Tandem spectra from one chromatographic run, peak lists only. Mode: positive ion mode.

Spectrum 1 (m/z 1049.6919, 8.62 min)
> 70 %: 1049.686
10–30 %: 188.905	199.166	294.985	309.267	325.314	369.344	602.423	707.467	746.649	899.329	911.723	981.765	997.357
≤ 10 %: 225.162	438.321	879.584	931.495	968.932	980.950	1007.316	1047.865

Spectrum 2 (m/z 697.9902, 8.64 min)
> 70 %: 89.059	177.114	311.298
30–70 %: 131.064	210.114	221.135	265.164	267.174	284.265	289.159	290.163	333.195	393.204	421.229	435.285	444.721	549.827	603.822	657.359	677.533	690.980	695.515

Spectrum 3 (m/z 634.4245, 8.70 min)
> 70 %: 634.425
≤ 10 %: 89.059	133.089	140.031	177.163	190.905	193.100	283.173	292.995	459.153	483.290	483.777	511.319	525.291	571.352	611.315	613.339	614.740	623.428	624.442	631.937	632.452

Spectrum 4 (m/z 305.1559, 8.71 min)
> 70 %: 305.157
10–30 %: 303.141
≤ 10 %: 109.027	126.979	197.128	198.122	233.897	234.900	246.878	262.893	280.911	281.909	287.013

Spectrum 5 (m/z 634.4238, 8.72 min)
> 70 %: 634.429
10–30 %: 623.934	631.955
≤ 10 %: 125.131	209.223	223.153	283.179	283.258	325.281	374.739	391.197	415.265	419.220	422.824	459.289	484.281	506.324	525.288	584.616	586.770	592.957	631.907

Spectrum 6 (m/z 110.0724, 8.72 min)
> 70 %: 110.072
30–70 %: 109.075

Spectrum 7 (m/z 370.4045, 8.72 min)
> 70 %: 370.403
≤ 10 %: 151.153	268.258	299.256	318.795	368.805

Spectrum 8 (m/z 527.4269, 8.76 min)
> 70 %: 527.428
10–30 %: 190.900
≤ 10 %: 177.125	221.142	262.874	388.955	489.030	524.351	524.848	525.361	525.409	525.446

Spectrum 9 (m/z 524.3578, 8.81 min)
> 70 %: 133.085	190.900
30–70 %: 89.061	166.088	177.120	187.044	208.910	311.842	358.928	454.978	514.384
10–30 %: 178.901	191.075	283.048	342.777	358.989	359.254	373.213	375.187	444.718	507.382	508.416

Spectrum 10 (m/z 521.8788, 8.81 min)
> 70 %: 133.084
30–70 %: 85.100	169.192	190.900	276.149	279.895	284.814	286.906	290.161	305.161	351.152	401.936	507.498
10–30 %: 117.088	255.157	288.872	336.914	340.808	463.255	481.276	514.371	519.270

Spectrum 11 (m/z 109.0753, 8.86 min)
> 70 %: 109.080
30–70 %: 108.054	108.071

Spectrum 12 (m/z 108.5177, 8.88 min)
> 70 %: 108.078

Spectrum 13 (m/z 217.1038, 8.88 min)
> 70 %: 217.102
10–30 %: 90.977	187.092
≤ 10 %: 180.850

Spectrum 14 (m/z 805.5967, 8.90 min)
> 70 %: 805.601
10–30 %: 802.564	803.579
≤ 10 %: 117.094	190.908	233.172	239.152	256.232	269.250	284.815	310.283	368.275	371.037	429.293	588.721	715.538	719.621	728.557	737.499	801.566	801.682	804.048

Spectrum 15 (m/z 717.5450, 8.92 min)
> 70 %: 717.549
≤ 10 %: 166.058	216.920	221.959	251.041	251.071	284.813	334.280	356.999	371.825	384.217	506.343	536.770	553.427	575.481	575.523	587.899	602.449	632.385	659.267	714.521	715.527

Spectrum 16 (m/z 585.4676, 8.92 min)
> 70 %: 585.470
≤ 10 %: 184.891	248.859	255.231	267.869	274.165	282.278	284.826	314.390	417.391	469.345

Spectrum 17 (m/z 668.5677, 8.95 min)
> 70 %: 668.565
10–30 %: 133.086	173.134	371.220	372.245	439.213	442.204	495.267	651.557	652.535
≤ 10 %: 134.086	309.276	385.142	453.720	465.769	496.275	552.307	552.361	574.736	577.362	609.406	619.443

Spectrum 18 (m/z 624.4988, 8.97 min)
> 70 %: 624.498
10–30 %: 308.220	402.332	622.033
≤ 10 %: 89.058	133.087	162.127	166.123	177.118	180.185	205.154	222.195	236.198	266.216	302.253	334.277	335.280	354.791	376.282	427.116	606.566	607.522

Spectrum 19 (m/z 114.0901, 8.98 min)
> 70 %: 114.090
10–30 %: 114.034

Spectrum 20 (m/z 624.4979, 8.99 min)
> 70 %: 624.500
10–30 %: 308.222	402.334	622.033
≤ 10 %: 106.067	107.969	133.090	161.111	199.168	234.186	248.920	284.974	290.216	309.222	311.288	319.250	351.000	371.271	372.832	386.332	403.338	456.186

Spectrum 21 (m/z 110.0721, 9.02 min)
> 70 %: 110.070
≤ 10 %: 76.269

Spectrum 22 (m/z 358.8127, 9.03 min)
> 70 %: 190.903
30–70 %: 191.027	208.915	357.197	357.227
10–30 %: 191.893	192.915	228.916	313.189	313.249

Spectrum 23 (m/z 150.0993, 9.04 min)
> 70 %: 150.100
10–30 %: 82.945	108.081	121.075
≤ 10 %: 130.906

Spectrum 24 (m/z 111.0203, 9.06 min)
> 70 %: 99.513

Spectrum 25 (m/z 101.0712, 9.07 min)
> 70 %: 101.072

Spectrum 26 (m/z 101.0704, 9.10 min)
> 70 %: 101.071
≤ 10 %: 86.140

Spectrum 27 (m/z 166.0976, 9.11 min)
> 70 %: 166.098
30–70 %: 165.108
10–30 %: 165.077	165.138

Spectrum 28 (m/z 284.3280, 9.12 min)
> 70 %: 171.028	203.134	230.856	243.157
30–70 %: 80.946	90.974	158.968	185.053	225.102	261.894

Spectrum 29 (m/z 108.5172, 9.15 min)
> 70 %: 108.519
30–70 %: 106.978

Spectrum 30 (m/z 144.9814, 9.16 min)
> 70 %: 121.965	144.980
≤ 10 %: 102.064	104.960	122.102	131.959

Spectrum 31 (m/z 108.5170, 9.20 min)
> 70 %: 108.081

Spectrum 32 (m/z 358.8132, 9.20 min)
> 70 %: 190.902
30–70 %: 206.093
10–30 %: 190.106	191.123	227.028	274.169	356.381
≤ 10 %: 190.228	191.101	308.345	323.360	324.353

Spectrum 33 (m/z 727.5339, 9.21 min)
> 70 %: 727.533
≤ 10 %: 90.980	164.919	197.012	233.172	235.160	302.834	313.211	322.976	392.316	405.980	420.780	424.937	441.303	446.711	555.376	589.404	649.489	686.410	686.450	708.447	724.753

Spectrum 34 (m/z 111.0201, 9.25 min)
> 70 %: 100.015

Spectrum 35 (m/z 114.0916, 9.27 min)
> 70 %: 114.091
10–30 %: 97.083

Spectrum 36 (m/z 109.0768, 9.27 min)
> 70 %: 109.076
30–70 %: 108.517
≤ 10 %: 109.174

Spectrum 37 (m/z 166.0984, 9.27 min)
> 70 %: 166.101
30–70 %: 124.093
10–30 %: 125.091	125.102

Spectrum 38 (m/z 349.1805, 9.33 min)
> 70 %: 349.185
10–30 %: 291.198	347.175

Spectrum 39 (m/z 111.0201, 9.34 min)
> 70 %: 97.009

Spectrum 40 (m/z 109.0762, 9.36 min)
> 70 %: 109.077
10–30 %: 101.009

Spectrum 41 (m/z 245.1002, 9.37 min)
> 70 %: 245.100
10–30 %: 186.081	226.098
≤ 10 %: 165.274

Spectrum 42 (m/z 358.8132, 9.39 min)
> 70 %: 357.188
30–70 %: 314.062
10–30 %: 129.151	192.984	224.973
≤ 10 %: 321.929

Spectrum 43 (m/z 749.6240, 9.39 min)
> 70 %: 749.629
≤ 10 %: 135.003	175.132	179.147	243.937	265.199	309.276	331.204	395.321	418.769	465.127	488.323	573.414	578.991	599.412	614.549	650.349	656.729	669.470	699.864	745.655	747.486

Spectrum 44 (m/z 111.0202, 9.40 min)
> 70 %: 84.044

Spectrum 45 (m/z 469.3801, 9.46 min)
> 70 %: 469.375
10–30 %: 116.070	173.150	259.193	302.891	302.960	303.065	390.939	399.044
≤ 10 %: 218.916	241.238	324.035	333.205	352.808	364.384

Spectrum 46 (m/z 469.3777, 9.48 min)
> 70 %: 469.377
10–30 %: 185.042	254.885	261.139	287.176	303.821	334.962	380.984	400.065	402.733	422.777	453.005
≤ 10 %: 165.006	459.058

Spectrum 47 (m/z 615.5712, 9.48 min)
> 70 %: 615.578
≤ 10 %: 89.057	173.085	176.073	253.722	276.829	278.798	293.244	342.777	342.835	362.270	377.200	386.801	430.907	449.317	453.224	476.227	515.904	528.921	537.309	537.375

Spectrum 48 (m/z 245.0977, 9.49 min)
> 70 %: 245.099
10–30 %: 107.965	134.961	163.097
≤ 10 %: 158.967	205.130	217.143	224.219	228.226

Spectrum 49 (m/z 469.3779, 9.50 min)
> 70 %: 469.376
10–30 %: 180.040	239.140	240.229	285.814	287.172	330.938	451.366	453.317	467.421
≤ 10 %: 176.920	289.303	431.355	467.372

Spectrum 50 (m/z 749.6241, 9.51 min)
> 70 %: 749.624
≤ 10 %: 109.098	150.014	244.994	258.887	260.943	266.873	292.194	311.301	313.311	338.343	341.207	358.823	365.131	465.346	620.484	621.037	647.360	685.421	720.007	726.136	746.795

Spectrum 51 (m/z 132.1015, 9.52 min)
> 70 %: 86.096	99.510	109.518	132.100
≤ 10 %: 99.635	124.460

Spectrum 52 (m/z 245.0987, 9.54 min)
> 70 %: 245.097
10–30 %: 90.975	119.084	124.087
≤ 10 %: 181.970

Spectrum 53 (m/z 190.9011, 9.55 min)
> 70 %: 150.085	156.977
30–70 %: 174.013	185.974

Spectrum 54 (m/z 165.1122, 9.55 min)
> 70 %: 165.110
10–30 %: 107.964	123.068	123.096	124.079	124.111

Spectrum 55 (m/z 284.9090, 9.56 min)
> 70 %: 90.978	216.936	239.155	279.906
30–70 %: 80.948	192.873	218.923	221.085	238.873	251.911	261.888	265.885	283.110	283.158
10–30 %: 118.017	268.123

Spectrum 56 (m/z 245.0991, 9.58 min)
> 70 %: 245.096
10–30 %: 80.950	107.966	198.982	209.141

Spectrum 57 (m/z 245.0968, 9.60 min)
> 70 %: 245.098
10–30 %: 90.974	124.087	161.969	185.115
≤ 10 %: 88.081	91.126	157.960	158.007

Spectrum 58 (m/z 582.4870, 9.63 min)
> 70 %: 164.918	582.479
30–70 %: 81.070	93.072	148.119	149.129	192.170	198.147	248.237	334.268	390.976	416.700	445.118	563.538
10–30 %: 255.090	290.967	365.282	378.293	429.266	446.946	455.295	571.819

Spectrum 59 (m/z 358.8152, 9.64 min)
> 70 %: 222.969	357.184
30–70 %: 190.905	203.027	210.920	227.025	281.075	303.180	318.979	357.227
10–30 %: 150.116	318.901	330.189

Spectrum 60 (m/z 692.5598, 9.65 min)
> 70 %: 692.560
10–30 %: 142.088	173.151	178.121	241.067	307.122	308.223	329.228	349.257	420.872	445.359	447.276	458.779	470.408	476.944	481.047	559.487	560.734	588.934	631.432	660.462	689.723

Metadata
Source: Homo sapiens
Instrument: maXis
Clinical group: healthy
Material: facial skin swab
Method: C18 reverse phase, ESI positive, maXis
Extract: ethanol-water 1:1
Data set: Shiseido skin samples
